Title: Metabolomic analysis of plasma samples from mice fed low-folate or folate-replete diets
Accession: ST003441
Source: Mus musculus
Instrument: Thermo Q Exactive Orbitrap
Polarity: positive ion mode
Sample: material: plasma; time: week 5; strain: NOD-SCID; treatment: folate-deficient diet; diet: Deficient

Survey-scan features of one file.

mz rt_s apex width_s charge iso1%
172.061 401 4.1e5 15 - -
204.087 401 4.0e5 18 - -
144.066 401 4.0e5 16 - -
199.064 401 2.4e5 12 - -
186.076 401 2.3e5 19 - -
222.097 401 2.0e5 11 - -
836.410 401 1.8e5 15 - -
190.050 401 1.7e5 14 - -
137.108 401 1.1e5 6 - -
176.114 401 1.1e5 7 - -
487.178 402 6.2e5 9 - -
383.217 402 6.1e5 102 1 26
212.177 402 3.2e5 45 - -
746.603 402 1.2e5 12 - -
219.174 402 1.0e5 18 - -
878.438 403 9.3e5 34 - -
211.069 403 4.9e5 13 1 23
196.072 403 4.2e5 14 - -
126.055 403 3.0e5 16 - -
186.160 403 2.3e5 75 - -
143.082 403 2.0e5 22 - -
753.232 403 1.5e5 12 - -
877.603 405 5.7e5 9 3 238
229.155 405 3.4e5 22 - -
172.116 405 3.3e5 93 - -
228.134 405 3.0e5 14 - -
176.092 405 2.5e5 25 - -
318.191 405 1.5e5 12 - -
326.844 405 1.3e5 14 - -
272.151 405 1.2e5 7 - -
430.380 405 1.1e5 11 - -
90.091 406 8.6e5 19 - -
266.075 406 6.6e5 14 - -
244.079 406 3.8e5 22 - -
753.089 406 2.5e5 11 - -
519.116 406 2.0e5 19 - -
322.187 406 1.9e5 22 - -
828.644 406 1.3e5 19 - -
812.673 406 1.3e5 9 - -
224.113 406 1.2e5 11 - -
752.803 407 3.6e5 23 - -
870.272 407 2.5e5 19 - -
842.401 407 2.4e5 19 - -
878.939 407 1.9e5 8 - -
89.729 407 1.3e5 14 - -
245.161 407 1.2e5 9 - -
877.769 408 1.0e6 32 3 153
119.016 408 8.3e5 12 - -
927.797 408 4.4e5 14 - -
150.113 408 3.8e5 13 - -
236.073 408 3.6e5 23 - -
256.129 408 2.2e5 13 - -
730.371 408 2.1e5 19 - -
315.166 408 1.6e5 13 - -
384.149 408 1.4e5 8 - -
154.044 408 1.2e5 15 - -
286.076 409 1.1e6 14 - -
354.156 409 1.1e6 9 1 15
204.134 409 9.6e5 15 - -
95.060 409 9.3e5 72 - -
194.085 409 6.2e5 105 - -
198.087 409 5.1e5 13 - -
359.112 409 4.6e5 8 - -
84.508 409 4.1e5 16 - -
90.066 409 3.0e5 39 - -
353.160 409 2.9e5 9 - -
89.618 409 2.7e5 19 - -
167.082 409 2.0e5 46 - -
87.063 409 1.9e5 11 - -
193.095 409 1.9e5 21 - -
768.587 409 1.7e5 25 - -
828.143 409 1.6e5 12 - -
90.177 409 1.6e5 22 - -
887.564 409 1.5e5 23 - -
657.203 409 1.5e5 29 - -
212.113 409 1.4e5 18 - -
92.732 409 1.4e5 21 - -
172.153 409 1.3e5 16 - -
337.130 409 1.1e5 7 - -
291.031 410 6.3e5 13 - -
194.118 410 3.8e5 67 - -
800.614 410 3.0e5 73 - -
790.619 410 3.0e5 82 - -
134.081 410 2.9e5 12 - -
285.080 410 2.7e5 16 - -
842.736 410 2.6e5 14 3 143
212.082 410 2.5e5 21 - -
290.035 410 2.3e5 12 - -
87.175 410 2.3e5 38 - -
310.130 410 2.1e5 8 - -
369.009 410 1.8e5 12 - -
113.107 410 1.7e5 13 - -
136.043 410 1.6e5 7 - -
185.077 410 1.5e5 32 - -
243.997 410 1.4e5 8 - -
615.328 410 1.3e5 12 - -
180.077 410 1.3e5 11 - -
458.131 410 1.2e5 7 - -
129.055 410 1.2e5 8 - -
422.184 410 9.5e4 14 - -
878.605 412 6.3e5 31 - -
114.055 412 5.5e5 16 - -
212.106 412 5.3e5 27 - -
235.081 412 5.1e5 26 - -
804.550 412 4.8e5 48 - -
241.999 412 3.5e5 12 - -
213.123 412 3.4e5 105 - -
367.150 412 2.3e5 15 - -
157.084 412 2.3e5 14 - -
364.053 412 2.1e5 14 - -
327.116 412 2.1e5 15 - -
702.561 412 1.4e5 9 - -
89.729 412 1.2e5 6 - -
157.097 412 1.2e5 13 - -
140.048 413 8.2e5 13 - -
302.121 413 3.4e5 15 - -
135.107 413 3.0e5 21 - -
257.150 413 2.3e5 33 - -
405.199 413 1.9e5 27 - -
985.476 413 1.7e5 8 - -
170.970 413 1.4e5 10 - -
74.060 413 1.3e5 20 - -
190.107 413 1.3e5 29 - -
280.139 414 1.0e6 14 1 15
768.907 414 1.0e6 38 1 19
768.656 414 6.4e5 36 - -
159.077 414 4.9e5 15 - -
139.094 414 4.4e5 13 - -
729.869 414 4.0e5 31 - -
93.045 414 2.5e5 13 - -
156.138 414 2.2e5 73 - -
182.102 414 2.1e5 12 - -
113.071 414 2.1e5 12 - -
197.129 414 2.0e5 21 - -
835.018 414 1.9e5 7 - -
94.052 414 1.0e5 6 - -
187.058 415 8.4e5 11 - -
139.057 415 6.0e5 11 - -
240.096 415 4.0e5 15 - -
614.180 415 2.6e5 72 - -
752.518 415 2.6e5 29 - -
168.077 415 1.5e5 23 - -
774.403 415 1.3e5 12 - -
326.844 415 1.3e5 12 - -
201.087 416 6.4e5 16 - -
188.128 416 4.9e5 16 - -
218.114 416 4.1e5 15 - -
828.550 416 3.6e5 47 - -
186.124 416 3.6e5 80 - -
754.217 416 2.2e5 14 1 55
384.221 416 1.3e5 16 - -
158.081 416 1.3e5 12 - -
261.121 416 1.2e5 13 - -
128.954 416 1.2e5 11 - -
139.046 417 5.5e5 6 - -
74.024 417 4.8e5 13 - -
752.946 417 4.0e5 12 - -
870.273 417 3.0e5 7 - -
89.618 417 2.2e5 20 - -
87.287 417 1.3e5 35 - -
769.157 419 9.7e5 40 - -
871.276 419 7.2e5 32 - -
245.077 419 3.1e5 12 - -
188.103 419 3.0e5 12 - -
135.096 419 2.8e5 18 - -
209.056 419 2.6e5 11 - -
212.109 419 2.4e5 16 - -
423.183 419 1.9e5 38 - -
199.181 419 1.8e5 32 - -
219.195 419 1.0e5 12 - -
251.054 420 1.4e5 18 - -
198.113 421 1.3e5 20 - -
341.174 421 9.9e4 9 - -
689.557 422 1.5e5 49 - -
166.072 423 7.3e5 14 - -
871.419 423 2.5e5 15 - -
761.990 423 2.1e5 15 - -
135.061 423 1.7e5 22 - -
217.155 425 7.8e5 15 - -
84.081 425 5.6e5 13 - -
729.368 425 5.1e5 29 - -
118.081 425 3.2e5 16 - -
734.378 425 1.8e5 8 - -
876.439 425 1.7e5 11 - -
150.121 425 1.4e5 9 - -
84.508 426 3.9e5 14 - -
111.055 426 2.5e5 55 - -
854.699 426 2.4e5 18 - -
87.063 426 1.6e5 18 - -
244.118 426 1.3e5 19 - -
867.107 427 2.5e5 14 - -
90.177 427 1.6e5 9 - -
153.132 427 1.2e5 8 - -
173.137 427 1.2e5 8 - -
870.416 428 1.0e6 8 - -
970.254 428 6.7e5 7 - -
135.143 428 1.7e5 46 - -
774.595 428 1.7e5 26 - -
785.647 428 1.5e5 29 - -
81.045 428 1.3e5 19 - -
769.659 429 4.1e5 33 - -
129.102 429 4.0e5 15 - -
178.107 429 3.6e5 11 - -
257.074 429 3.5e5 13 - -
985.642 429 2.5e5 32 - -
746.603 429 1.6e5 17 - -
252.049 429 1.3e5 24 - -
118.090 430 8.4e5 6 - -
118.082 430 8.4e5 9 - -
734.258 430 4.8e5 20 1 30
118.053 430 3.6e5 13 - -
910.432 430 3.0e5 52 - -
764.494 430 2.5e5 8 - -
273.041 430 2.5e5 8 - -
84.620 430 1.8e5 42 - -
374.213 430 1.7e5 9 - -
362.138 430 1.6e5 55 - -
207.019 430 1.5e5 14 - -
501.300 430 1.4e5 7 - -
232.014 430 1.3e5 8 - -
192.075 430 1.2e5 13 - -
769.408 432 5.8e5 43 - -
159.113 432 5.2e5 14 - -
162.050 432 4.3e5 15 - -
187.108 432 3.4e5 27 - -
876.551 432 2.5e5 11 - -
317.111 432 2.2e5 11 - -
356.218 432 1.9e5 16 - -
241.112 432 1.8e5 14 - -
887.563 432 1.4e5 11 - -
422.184 432 1.3e5 15 - -
92.732 432 1.2e5 18 - -
871.133 433 8.2e5 24 - -
283.126 433 5.0e5 15 - -
262.091 433 4.1e5 15 - -
84.508 433 4.0e5 9 - -
980.909 433 3.6e5 12 - -
834.315 433 2.7e5 27 - -
89.618 433 2.0e5 12 - -
985.476 433 2.0e5 18 - -
109.076 433 2.0e5 16 - -
838.626 433 1.7e5 48 - -
781.907 433 1.3e5 8 - -
136.062 433 1.0e5 5 - -
733.255 434 1.1e6 19 - -
500.296 434 4.2e5 18 - -
76.088 434 2.3e5 9 - -
221.035 434 2.2e5 14 - -
764.621 434 2.0e5 12 - -
844.837 434 1.4e5 8 - -
794.604 434 1.4e5 8 - -
812.671 434 1.3e5 26 - -
231.143 434 1.2e5 13 - -
185.077 434 1.2e5 13 - -
905.451 434 1.1e5 8 - -
118.082 435 8.1e5 8 - -
96.081 435 4.7e5 12 - -
123.097 435 4.7e5 13 - -
125.090 435 3.7e5 21 - -
171.090 435 3.0e5 13 - -
73.078 435 1.7e5 13 - -
118.101 435 1.5e5 9 - -
746.568 435 1.4e5 11 - -
196.064 435 1.1e5 11 - -
927.574 436 8.3e5 31 - -
227.139 436 6.9e5 15 - -
120.091 436 5.5e5 14 - -
854.840 436 3.8e5 9 - -
80.049 436 2.9e5 33 - -
762.242 436 2.2e5 17 - -
585.794 436 1.5e5 14 - -
126.074 436 1.3e5 7 - -
219.174 436 1.2e5 9 - -
834.816 437 8.4e5 8 - -
927.796 437 6.9e5 13 - -
985.308 437 2.5e5 19 - -
144.102 437 2.2e5 31 - -
304.175 437 2.1e5 13 - -
249.127 437 2.0e5 13 - -
798.597 437 1.1e5 7 - -
212.087 439 5.1e5 17 - -
910.934 439 5.0e5 34 - -
212.106 439 4.1e5 7 - -
926.904 439 3.6e5 17 - -
84.508 439 3.3e5 5 - -
985.993 439 2.9e5 9 - -
172.153 439 1.3e5 8 - -
872.849 440 1.0e6 37 1 47
927.685 440 5.7e5 19 - -
306.081 440 5.5e5 13 - -
871.420 440 3.6e5 12 - -
175.071 440 2.1e5 9 - -
212.016 440 1.9e5 21 - -
133.086 440 1.8e5 12 - -
92.732 440 1.1e5 7 - -
284.099 441 8.6e5 14 - -
763.994 441 5.0e5 17 - -
876.662 441 3.8e5 41 - -
872.127 441 3.1e5 20 - -
871.562 441 2.1e5 8 - -
322.055 441 2.0e5 12 - -
985.141 441 1.9e5 20 - -
834.715 442 7.2e5 22 - -
927.017 442 7.2e5 18 3 205
834.416 442 4.1e5 18 2 128
835.118 442 4.0e5 13 - -
854.698 442 2.8e5 19 - -
127.050 442 2.4e5 14 - -
247.129 442 1.9e5 17 - -
190.107 442 1.3e5 17 - -
125.107 442 1.1e5 9 - -
876.551 443 4.3e5 13 3 106
872.706 445 4.4e5 26 - -
116.055 445 2.3e5 8 - -
879.111 445 1.6e5 12 - -
834.517 446 5.7e5 28 2 79
911.435 446 5.1e5 12 - -
911.184 446 4.5e5 22 - -
122.080 446 4.4e5 7 - -
854.984 446 3.5e5 14 - -
135.096 446 3.2e5 52 - -
966.479 446 2.8e5 9 - -
84.508 446 2.6e5 12 - -
986.119 446 2.2e5 24 - -
231.134 446 2.1e5 8 - -
844.977 446 1.5e5 11 - -
150.121 446 1.3e5 11 - -
927.129 447 1.0e6 22 - -
219.019 447 9.2e5 14 - -
876.771 447 5.4e5 9 - -
116.077 447 4.7e5 15 - -
155.011 447 4.2e5 12 - -
968.026 447 4.0e5 6 - -
966.585 447 3.9e5 18 - -
963.470 447 3.5e5 13 - -
116.062 447 3.1e5 12 - -
871.625 447 2.8e5 9 - -
333.172 447 2.3e5 15 - -
98.984 447 1.4e5 7 - -
138.053 448 5.6e5 12 - -
873.707 448 5.1e5 42 - -
121.088 448 4.6e5 12 - -
878.554 448 2.6e5 7 - -
873.928 448 2.5e5 15 - -
892.861 448 2.0e5 12 - -
144.066 448 1.7e5 7 - -
368.166 448 1.3e5 6 - -
278.123 448 1.3e5 11 - -
160.035 449 7.7e5 11 - -
160.097 449 7.1e5 16 - -
927.908 449 3.1e5 14 - -
194.048 449 2.5e5 11 - -
86.951 449 2.0e5 5 - -
205.004 449 1.9e5 8 - -
74.072 449 1.9e5 9 - -
764.620 449 1.7e5 8 - -
322.847 449 1.3e5 8 - -
873.566 450 1.1e6 34 - -
157.097 450 5.4e5 14 - -
764.245 450 5.3e5 18 - -
877.107 450 4.4e5 12 - -
737.253 450 4.3e5 11 - -
221.017 450 3.9e5 14 - -
763.869 450 2.9e5 21 - -
91.075 450 2.1e5 39 - -
225.033 450 1.8e5 9 - -
136.108 450 1.6e5 12 - -
133.032 450 1.5e5 7 - -
128.071 450 1.4e5 11 - -
116.065 452 9.4e5 12 - -
122.080 452 5.0e5 12 - -
896.430 452 3.3e5 25 - -
122.049 452 3.0e5 13 - -
142.086 452 2.1e5 28 - -
116.103 453 1.1e6 8 - -
327.158 453 8.8e5 20 1 21
241.155 453 4.0e5 14 - -
870.273 453 4.0e5 14 - -
876.994 453 3.2e5 44 - -
960.695 453 1.9e5 11 - -
962.362 453 1.8e5 17 - -
107.645 453 1.3e5 8 - -
910.684 454 5.0e5 21 - -
498.281 454 3.1e5 14 - -
143.082 454 2.4e5 15 - -
828.417 454 1.7e5 7 - -
805.554 454 1.7e5 7 - -
217.118 456 4.4e5 26 - -
212.084 456 4.3e5 8 - -
871.421 456 3.0e5 12 - -
826.974 456 2.4e5 9 - -
217.155 458 7.2e5 13 - -
211.105 458 4.2e5 13 - -
878.269 458 3.0e5 9 - -
126.091 458 2.7e5 9 - -
837.614 458 2.5e5 20 - -
969.252 459 6.7e5 9 - -
871.626 459 5.9e5 22 - -
966.916 459 3.7e5 24 - -
963.361 459 2.9e5 15 - -
